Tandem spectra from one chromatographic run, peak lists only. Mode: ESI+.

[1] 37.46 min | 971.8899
mz	relative abundance
231.047	5.6
249.120	34.2
937.795	46.2
938.775	23.6
939.764	39.1
940.876	7.1
951.724	100.0
952.717	51.9
953.691	94.6
954.820	13.6

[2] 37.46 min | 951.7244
mz	relative abundance
217.017	8.1
231.059	14.1
249.037	100.0
387.434	8.2
403.463	8.1
529.284	10.3
530.462	9.4
571.483	17.6
585.423	60.4
586.482	29.1
587.461	15.9
603.454	54.3
604.459	24.8
605.487	17.5
653.562	12.3
654.593	7.8
655.667	15.7
673.436	11.8

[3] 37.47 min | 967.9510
mz	relative abundance
231.075	3.8
249.046	27.6
585.435	3.1
603.412	9.0
933.767	16.7
934.938	12.0
935.754	50.4
936.809	13.8
947.741	35.6
948.867	25.2
949.731	100.0
950.677	26.4

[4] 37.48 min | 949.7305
mz	relative abundance
217.030	7.9
231.103	16.3
249.102	96.6
305.199	6.9
401.452	31.1
435.391	9.8
449.422	10.8
529.472	17.4
571.489	9.9
585.453	81.5
586.548	14.2
593.503	5.7
603.330	100.0
604.532	14.9
649.493	9.0
651.482	11.9
700.902	6.0
741.557	7.6

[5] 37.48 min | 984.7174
mz	relative abundance
311.285	6.9
608.733	7.2
621.634	10.6
643.469	59.2
712.106	7.9
841.485	6.9
844.130	10.0
884.506	9.2
926.788	8.4
929.787	17.7
930.923	7.5
947.771	38.6
948.572	17.2
953.974	9.1
965.450	100.0
966.725	29.0
967.764	10.7
982.708	14.6

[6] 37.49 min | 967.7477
mz	relative abundance
231.014	6.3
249.125	40.2
403.452	4.3
603.270	9.4
621.264	4.6
797.759	3.8
799.826	4.8
933.711	52.3
934.880	21.0
935.793	49.0
936.795	13.7
947.717	100.0
948.732	36.9
949.701	98.1
950.693	18.0

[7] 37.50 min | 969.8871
mz	relative abundance
230.993	4.5
249.110	30.5
603.449	5.7
935.734	44.6
936.712	27.7
937.745	20.3
949.738	100.0
950.718	58.4
951.747	38.9
952.797	5.5

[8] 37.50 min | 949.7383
mz	relative abundance
217.049	11.8
231.086	19.8
249.020	100.0
305.068	8.3
403.399	67.5
435.462	11.0
449.392	12.1
529.432	27.2
530.451	6.2
571.394	21.2
585.431	90.3
586.454	20.3
603.300	93.9
604.464	19.3
651.571	12.5
669.396	7.7
701.977	7.2
823.765	6.7

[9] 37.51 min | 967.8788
mz	relative abundance
231.120	3.5
249.037	25.0
585.490	3.4
603.449	7.4
621.410	3.1
933.666	15.8
934.804	10.5
935.733	45.5
936.708	8.5
947.664	38.0
948.797	26.4
949.777	100.0
950.725	17.3

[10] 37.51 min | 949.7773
mz	relative abundance
217.035	5.8
231.046	17.6
249.036	100.0
305.104	5.9
402.427	9.9
403.468	41.2
435.480	9.3
449.501	10.3
529.360	21.9
571.480	13.5
585.481	75.6
586.453	9.2
603.477	89.0
604.495	11.9
649.511	5.5
651.631	11.7
699.777	10.3
701.810	7.3

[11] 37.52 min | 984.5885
mz	relative abundance
363.288	3.6
621.534	3.8
634.492	3.8
643.489	100.0
735.740	3.8
738.243	3.6
856.893	4.4
857.908	3.9
922.837	4.2
927.741	3.7
929.560	7.8
932.559	5.1
947.591	37.0
954.079	4.2
964.839	13.1
965.779	65.9
966.827	9.1
981.608	5.1

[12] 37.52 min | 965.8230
mz	relative abundance
231.076	3.0
248.967	16.1
603.352	6.2
621.519	3.8
933.788	44.7
934.829	5.6
947.758	100.0
948.794	12.4

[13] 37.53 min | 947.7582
mz	relative abundance
217.112	7.4
231.140	16.7
249.098	81.8
291.232	5.7
305.188	9.8
337.307	12.0
402.386	6.9
435.470	10.1
449.415	8.3
529.402	24.6
571.416	14.1
585.476	71.3
593.565	8.6
603.376	100.0
649.412	22.2
667.502	9.1
699.855	37.5
821.640	7.4

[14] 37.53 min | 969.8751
mz	relative abundance
231.051	4.0
249.012	27.1
585.479	3.1
603.399	6.3
935.727	42.2
936.726	25.6
937.733	15.9
949.712	100.0
950.717	54.2
951.712	37.4
952.634	4.0

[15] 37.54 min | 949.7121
mz	relative abundance
217.064	7.2
231.161	19.0
249.026	100.0
337.388	6.8
403.441	45.4
404.477	7.9
449.445	12.3
529.341	21.6
571.550	6.6
585.470	71.9
586.516	15.1
603.455	77.1
604.500	16.0
651.448	15.6
652.581	7.0
669.430	10.3
701.824	8.4
867.801	7.8

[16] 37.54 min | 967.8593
mz	relative abundance
231.161	4.9
249.030	26.2
585.581	3.3
603.420	8.6
621.437	4.7
933.785	20.6
934.965	15.6
935.793	44.8
936.676	8.6
947.731	46.2
948.835	32.2
949.672	100.0
950.759	21.5

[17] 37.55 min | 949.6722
mz	relative abundance
217.186	7.0
231.131	20.4
249.024	100.0
402.405	9.9
403.400	33.3
435.353	6.2
449.384	8.6
529.362	25.4
571.517	15.8
585.515	84.2
586.580	11.1
603.414	88.9
604.389	7.8
651.498	10.9
699.826	8.2
701.898	10.9
741.555	7.3
853.664	7.7

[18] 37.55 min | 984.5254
mz	relative abundance
643.428	100.0
928.677	9.6
929.567	5.7
930.726	4.3
946.735	3.2
947.679	16.4
948.562	4.8
953.839	7.6
964.736	8.7
965.666	27.1
966.676	3.4
982.817	5.5

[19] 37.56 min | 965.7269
mz	relative abundance
249.040	16.1
603.523	7.2
621.423	4.0
933.677	45.4
934.778	3.8
947.673	100.0
948.677	9.2

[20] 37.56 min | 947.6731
mz	relative abundance
217.224	7.5
231.056	14.3
247.275	6.2
249.072	59.4
343.384	8.0
401.359	100.0
435.429	6.8
449.412	5.9
529.370	29.1
571.473	7.5
585.478	41.6
593.421	6.7
603.467	72.8
649.428	22.6
651.419	6.2
667.491	7.2
699.850	28.6
741.639	9.2

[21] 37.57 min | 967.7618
mz	relative abundance
231.123	5.3
249.025	41.7
585.550	6.2
589.551	3.3
603.458	17.9
604.548	4.6
621.459	9.7
622.492	5.9
799.720	3.8
933.742	47.3
934.715	20.0
935.705	33.6
936.732	6.6
947.741	98.6
948.670	73.4
949.708	100.0
950.668	10.0

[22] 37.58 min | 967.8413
mz	relative abundance
231.078	4.7
249.027	30.9
603.450	9.0
621.383	3.9
933.733	27.6
934.958	19.6
935.798	43.3
936.815	9.0
947.765	56.9
948.878	40.1
949.746	100.0
950.711	17.8

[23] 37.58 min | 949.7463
mz	relative abundance
217.200	7.3
231.051	20.9
249.148	95.9
305.103	6.3
401.474	47.2
435.490	8.8
529.346	24.0
571.534	11.1
585.332	89.1
586.490	13.8
603.389	100.0
604.477	12.9
649.432	7.6
651.584	17.5
667.499	6.5
699.894	11.8
700.851	6.6
701.832	8.9

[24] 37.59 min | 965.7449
mz	relative abundance
249.052	17.9
585.364	3.3
603.320	7.8
621.481	3.8
797.706	3.8
933.794	49.2
934.867	5.1
947.743	100.0
948.712	12.6

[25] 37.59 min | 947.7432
mz	relative abundance
217.042	11.3
231.060	19.3
249.060	90.3
289.329	8.1
435.327	12.8
449.398	8.7
529.479	28.2
571.373	9.7
585.449	75.3
593.535	11.6
603.433	100.0
604.337	6.4
649.435	18.4
667.475	10.5
699.778	38.8
700.762	6.1
741.652	6.8
835.645	8.1

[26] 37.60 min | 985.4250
mz	relative abundance
271.032	3.1
643.392	100.0
644.443	14.5
737.747	3.8
953.659	4.1
965.796	3.7
966.810	3.9
967.853	4.0
969.360	3.8

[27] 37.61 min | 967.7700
mz	relative abundance
231.050	5.3
249.045	48.4
585.582	3.2
589.466	3.9
603.427	12.6
604.294	4.2
621.503	7.4
797.555	5.8
799.969	4.1
933.607	35.1
934.926	28.4
935.754	44.4
936.763	7.3
947.693	96.1
948.770	53.0
949.792	100.0
950.880	16.4

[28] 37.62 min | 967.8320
mz	relative abundance
231.074	5.0
249.059	31.6
585.522	3.1
589.483	3.9
603.424	9.7
621.381	3.5
933.761	26.8
934.823	16.5
935.806	48.6
936.826	8.5
947.797	65.3
948.944	48.2
949.783	100.0
950.697	18.2

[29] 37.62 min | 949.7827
mz	relative abundance
216.980	7.6
231.021	16.2
248.995	100.0
305.174	8.1
345.252	11.0
403.485	26.4
435.420	14.7
449.453	9.5
529.372	25.8
571.482	10.8
585.476	63.8
586.502	10.6
603.372	90.0
604.513	13.3
649.524	8.4
651.441	9.4
699.775	12.6
701.893	6.5

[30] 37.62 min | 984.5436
mz	relative abundance
271.109	4.1
643.537	100.0
737.664	4.1
817.874	4.7
928.293	3.2
929.773	5.6
946.777	6.8
947.746	3.3
953.635	7.1
964.809	8.3
965.879	6.5
967.898	10.6
982.829	4.6

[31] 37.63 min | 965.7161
mz	relative abundance
249.046	16.5
603.425	7.2
621.404	4.7
933.703	46.8
934.768	5.7
947.725	100.0
948.722	12.2

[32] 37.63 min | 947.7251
mz	relative abundance
217.044	9.8
219.238	5.2
231.008	14.6
249.112	86.5
304.913	6.1
337.323	7.8
345.380	16.1
401.460	100.0
435.432	10.1
529.314	21.4
571.535	15.0
585.523	74.1
593.486	9.4
603.481	91.1
649.562	31.5
667.456	16.8
699.731	25.4
727.409	7.7

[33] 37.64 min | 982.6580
mz	relative abundance
371.329	7.2
399.368	5.7
485.660	4.8
576.274	4.7
753.916	3.7
822.232	5.2
883.609	6.3
927.632	70.6
928.542	18.8
929.600	6.4
945.769	100.0
946.847	39.1
949.095	3.9
958.096	7.2
963.104	21.5
963.732	74.1
964.791	24.0
980.819	8.0

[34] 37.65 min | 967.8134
mz	relative abundance
231.151	6.3
249.088	37.2
585.484	5.0
603.395	9.5
621.461	6.4
933.748	38.3
934.839	18.7
935.812	57.2
936.819	7.2
947.828	79.5
948.947	63.4
949.751	100.0
950.760	18.5

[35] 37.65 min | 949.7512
mz	relative abundance
217.077	8.1
231.120	16.2
249.043	100.0
305.062	6.5
345.422	6.2
401.459	32.3
435.343	10.8
449.459	12.1
529.341	21.3
571.645	10.0
585.463	69.0
586.519	10.9
603.459	88.0
604.393	18.5
649.481	10.8
651.488	10.1
699.773	14.3
701.926	8.9

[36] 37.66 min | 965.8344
mz	relative abundance
248.990	19.0
585.487	3.4
603.458	7.1
621.479	4.3
797.766	3.1
933.673	46.0
934.688	9.4
947.668	100.0
948.681	21.0

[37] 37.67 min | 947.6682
mz	relative abundance
217.028	8.0
231.094	10.3
243.273	5.5
248.991	94.7
305.326	7.6
401.473	100.0
419.492	17.2
435.373	8.7
449.392	14.0
529.408	24.7
571.505	12.0
585.495	69.8
586.485	7.5
593.346	9.4
603.385	83.7
649.457	16.8
667.427	8.6
699.727	21.1

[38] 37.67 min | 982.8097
mz	relative abundance
249.208	4.1
267.236	11.1
354.699	4.0
399.371	8.5
485.551	8.2
529.470	4.5
680.357	6.3
796.606	4.3
927.743	54.8
928.736	19.7
945.685	100.0
946.854	50.6
947.592	7.4
963.130	13.4
963.844	46.4
964.681	24.5
965.460	7.6
980.987	4.0

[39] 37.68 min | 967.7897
mz	relative abundance
231.050	5.1
249.117	33.3
585.367	4.6
603.405	9.8
621.478	4.6
933.745	33.6
934.893	20.3
935.794	42.1
936.832	6.1
947.753	74.4
948.747	41.0
949.718	100.0
950.658	14.0

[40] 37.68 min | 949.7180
mz	relative abundance
217.095	8.6
231.147	18.7
249.097	100.0
305.166	8.0
337.377	11.6
343.394	7.7
401.423	56.8
402.399	15.3
435.480	9.4
529.274	26.1
571.484	14.8
585.411	88.5
586.474	11.5
603.371	97.6
604.424	18.5
649.544	11.4
651.641	12.6
699.791	14.2

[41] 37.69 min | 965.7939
mz	relative abundance
249.031	16.5
603.378	7.3
621.460	3.6
797.604	3.5
933.739	46.1
934.761	8.6
947.719	100.0
948.688	17.6

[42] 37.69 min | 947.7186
mz	relative abundance
217.069	8.6
231.012	12.1
248.992	70.2
305.143	4.8
345.393	12.1
449.444	11.2
529.400	23.6
571.406	8.6
585.424	55.0
593.526	5.6
603.383	100.0
604.484	4.9
649.573	16.4
667.418	13.7
699.773	25.7
700.928	6.0
727.626	6.2
741.406	6.3

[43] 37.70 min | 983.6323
mz	relative abundance
214.230	13.8
394.303	7.1
443.544	9.1
548.281	9.4
563.648	7.4
738.148	14.1
804.429	13.8
928.642	68.9
929.828	55.9
946.701	100.0
947.619	25.2
953.870	10.8
964.176	23.3
964.797	42.5
965.764	41.8
967.481	7.4
980.918	8.9
981.843	40.1

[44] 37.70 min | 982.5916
mz	relative abundance
309.357	6.0
573.684	5.8
621.275	9.0
679.523	6.4
811.732	5.7
901.760	5.7
927.570	100.0
928.573	30.6
929.585	11.3
937.454	7.3
945.631	91.7
946.721	39.1
947.748	6.8
962.748	6.0
963.747	90.8
964.753	49.2
965.568	12.6
980.561	7.2

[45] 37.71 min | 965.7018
mz	relative abundance
249.048	16.1
603.480	5.8
621.401	4.2
933.776	45.2
934.768	4.6
947.683	100.0
948.737	9.9

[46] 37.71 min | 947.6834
mz	relative abundance
217.084	9.2
231.111	14.6
249.051	98.3
305.214	7.7
337.374	9.6
403.460	8.6
419.669	10.7
449.437	10.5
529.398	36.4
571.563	11.1
585.450	87.7
593.425	15.1
603.491	100.0
649.592	34.6
667.467	14.1
699.790	39.5
741.535	13.6
797.704	10.9

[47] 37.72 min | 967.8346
mz	relative abundance
217.077	3.0
231.100	5.7
249.021	40.6
589.429	4.1
603.413	13.0
604.394	3.3
621.394	5.7
799.780	3.7
933.804	41.5
934.982	36.5
935.842	47.5
936.786	7.4
947.817	97.7
948.921	70.9
949.751	100.0
950.776	20.5

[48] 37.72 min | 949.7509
mz	relative abundance
216.994	11.6
230.995	24.2
248.980	100.0
337.416	16.2
345.258	16.6
401.478	67.0
403.473	31.7
435.324	13.0
449.358	12.5
529.373	28.2
571.522	12.4
585.435	78.5
586.542	14.2
603.451	99.8
604.437	16.2
649.569	13.0
651.566	11.4
699.773	17.0

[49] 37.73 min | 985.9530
mz	relative abundance
271.067	52.4
289.150	9.7
457.536	32.5
521.468	19.1
643.493	86.7
644.470	15.5
689.536	3.3
739.825	67.3
801.749	16.1
819.711	100.0
833.801	3.3
849.703	3.5
875.862	53.7
893.871	9.9
955.739	93.3
967.566	21.2
969.741	47.5

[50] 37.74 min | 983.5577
mz	relative abundance
271.056	9.4
310.363	7.5
552.476	9.0
679.529	10.3
802.626	11.8
814.882	13.3
879.045	8.5
919.602	6.6
928.399	100.0
929.711	17.2
945.769	24.0
946.685	54.2
947.658	16.1
963.913	8.4
964.781	70.7
965.698	48.3
966.777	18.5
981.749	14.3

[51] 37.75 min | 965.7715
mz	relative abundance
249.066	15.3
603.564	6.6
621.483	4.5
933.698	44.4
934.726	8.8
947.619	100.0
948.633	18.1

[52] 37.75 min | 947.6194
mz	relative abundance
231.079	20.4
249.127	95.8
305.193	10.2
341.356	8.4
401.469	100.0
419.509	10.3
435.489	6.0
449.485	8.3
529.312	22.2
571.370	12.7
585.415	71.4
593.446	5.2
603.396	97.5
649.421	24.8
667.542	8.1
699.754	25.2
727.594	6.3
741.668	6.9

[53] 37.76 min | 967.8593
mz	relative abundance
230.994	5.3
249.077	34.4
585.418	4.5
603.405	9.7
621.379	4.6
797.751	3.1
933.794	43.3
934.807	24.8
935.739	42.4
936.685	4.7
947.806	91.8
948.682	48.0
949.716	100.0
950.687	12.3

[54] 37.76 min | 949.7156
mz	relative abundance
231.053	18.0
249.007	100.0
401.439	63.4
403.498	18.1
435.439	11.6
449.466	9.3
529.262	21.8
530.445	8.6
571.505	11.2
585.451	69.7
586.480	18.0
603.431	78.6
604.502	13.1
649.537	9.6
651.543	8.5
699.782	16.3
701.817	8.5
867.690	8.1

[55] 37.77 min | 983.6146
mz	relative abundance
246.067	8.9
397.471	13.4
455.497	18.7
734.896	8.5
737.934	28.3
774.750	8.1
817.556	10.1
872.915	11.0
874.132	17.7
928.702	85.6
929.859	16.4
946.732	100.0
947.675	28.0
953.847	8.3
964.653	79.1
965.685	80.4
967.823	12.9
981.846	36.1

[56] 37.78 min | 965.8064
mz	relative abundance
249.046	16.8
585.331	3.1
603.391	7.2
621.427	4.8
933.685	45.2
934.841	8.9
947.704	100.0
948.705	20.8

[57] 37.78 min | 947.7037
mz	relative abundance
217.162	11.1
231.002	21.9
247.216	6.8
249.062	100.0
305.161	10.8
345.365	15.7
435.436	17.2
449.442	12.8
529.335	26.8
571.513	13.1
585.541	69.6
593.341	6.2
603.352	87.9
649.492	27.6
667.513	8.5
699.851	31.4
741.592	6.9
835.778	6.5

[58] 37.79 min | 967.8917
mz	relative abundance
231.116	5.0
249.033	36.2
585.455	3.6
589.332	4.4
603.378	10.3
621.374	5.1
933.800	43.5
934.838	27.4
935.724	40.2
936.804	6.1
947.791	100.0
948.846	55.2
949.691	79.8
950.659	17.4

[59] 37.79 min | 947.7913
mz	relative abundance
216.958	9.1
231.019	21.2
249.068	100.0
341.377	12.7
345.349	15.7
419.495	7.7
435.466	6.9
529.435	22.4
571.370	19.0
585.391	66.7
586.562	15.4
593.530	7.7
603.378	77.9
604.423	11.0
649.513	18.8
651.536	5.9
699.758	16.9
700.978	9.3

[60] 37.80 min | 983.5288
mz	relative abundance
355.386	21.3
356.222	11.5
573.405	11.5
799.919	14.7
921.757	10.4
927.124	22.9
927.754	31.9
928.867	83.3
929.740	10.9
934.516	19.4
945.836	55.2
946.657	49.1
947.834	15.6
952.316	9.4
963.756	100.0
964.833	45.3
965.780	32.4
981.686	22.4

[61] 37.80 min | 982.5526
mz	relative abundance
235.072	5.8
337.361	8.2
355.146	11.1
488.724	5.1
679.653	11.5
733.308	5.5
769.970	5.9
802.516	5.7
815.796	9.1
839.308	7.2
927.673	71.4
928.583	21.3
945.668	100.0
946.566	37.7
947.706	15.8
963.766	87.1
964.723	19.6
980.951	6.8

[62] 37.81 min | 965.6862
mz	relative abundance
249.100	14.2
603.509	6.3
621.537	3.4
797.770	3.7
933.686	42.2
934.753	5.6
947.708	100.0
948.663	13.3

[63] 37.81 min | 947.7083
mz	relative abundance
217.068	6.4
231.091	13.7
245.219	5.6
249.043	92.7
305.158	9.1
419.513	10.4
435.410	6.0
449.461	7.4
529.452	28.3
571.416	11.8
585.517	70.5
593.414	17.6
603.409	100.0
649.487	29.5
667.389	14.2
699.761	27.9
727.498	6.7
835.752	8.7

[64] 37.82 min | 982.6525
mz	relative abundance
355.171	5.2
575.384	5.3
617.445	6.3
643.577	5.5
663.210	7.1
803.667	5.2
900.388	6.9
927.559	65.7
928.642	42.3
929.697	7.5
945.665	100.0
946.695	46.7
947.812	5.7
962.872	17.9
963.810	60.0
964.923	46.6
965.798	20.2
981.077	7.7

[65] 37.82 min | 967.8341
mz	relative abundance
231.112	4.8
249.025	33.3
585.452	4.8
603.398	10.2
621.473	5.5
797.786	3.2
933.734	44.0
934.882	32.2
935.734	30.5
936.797	4.3
947.653	100.0
948.649	56.6
949.681	85.7
950.815	10.5

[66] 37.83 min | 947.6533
mz	relative abundance
217.077	14.1
231.065	18.6
249.078	100.0
305.082	8.7
401.486	84.4
402.416	15.4
450.460	4.7
529.398	14.7
571.530	15.5
585.454	62.7
586.594	8.2
603.395	72.2
604.349	12.1
649.556	25.1
667.436	13.1
699.921	16.6
700.711	10.5
727.663	10.2

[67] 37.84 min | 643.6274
mz	relative abundance
209.074	7.1
256.931	4.4
271.053	100.0
289.141	12.4
395.451	11.3
457.491	80.4
475.535	19.7
531.525	60.4
551.565	3.8
611.308	68.9
625.304	52.4
641.434	5.0

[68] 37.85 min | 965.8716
mz	relative abundance
249.062	19.1
603.492	6.5
621.343	5.0
797.718	3.0
933.743	45.3
934.785	9.7
947.646	100.0
948.750	26.6

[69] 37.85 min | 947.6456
mz	relative abundance
217.231	11.5
231.179	20.3
247.276	8.7
249.093	86.2
305.182	10.0
343.277	11.9
403.672	8.1
435.392	6.7
449.540	8.3
529.422	26.4
571.446	19.1
585.424	72.9
593.604	9.9
603.407	100.0
604.521	6.2
649.440	14.5
667.386	10.9
699.918	24.2

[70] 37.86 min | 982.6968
mz	relative abundance
267.292	9.5
331.027	12.5
679.544	9.4
702.913	5.1
707.097	5.4
733.809	7.9
752.408	6.4
795.750	7.2
809.373	6.6
839.810	16.0
927.714	81.2
928.702	33.1
945.738	74.5
946.688	41.4
963.588	100.0
964.756	21.8
965.750	57.0
979.995	10.2

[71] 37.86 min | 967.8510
mz	relative abundance
231.049	5.1
249.110	30.1
585.489	3.7
603.419	10.2
621.541	5.5
933.718	42.0
934.760	25.2
935.757	35.6
936.890	3.6
947.790	100.0
948.780	46.5
949.766	70.8
950.804	7.9

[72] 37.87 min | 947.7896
mz	relative abundance
216.987	9.2
231.174	17.1
249.024	89.6
337.377	11.0
401.479	99.5
402.426	21.1
435.505	15.3
449.505	10.9
529.304	26.6
585.384	71.2
586.371	16.6
593.274	11.9
603.482	100.0
604.538	14.6
649.553	21.8
667.443	8.8
699.773	20.3
700.927	9.9

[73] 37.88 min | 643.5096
mz	relative abundance
191.108	3.1
209.157	14.6
271.103	100.0
289.101	12.0
395.691	5.5
457.530	65.7
475.472	32.7
531.484	40.1
611.514	48.7
625.561	48.9
641.618	3.0

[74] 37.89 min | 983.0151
mz	relative abundance
267.152	6.9
355.079	12.1
585.498	5.7
621.400	5.1
663.523	5.2
803.680	8.3
851.823	5.2
857.242	6.5
927.687	53.2
928.672	24.3
929.658	5.4
945.615	31.4
946.797	6.3
947.577	6.9
952.746	5.7
963.654	100.0
964.928	22.3
966.659	9.6

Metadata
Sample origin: Halalkaliarchaeum desulfuricum
Instrument: LTQ XL
Material: archaeal biomass lipid extract
Setting: hypersaline lake isolate
Data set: Lipidome of archaea From Hypersaline Lakes2
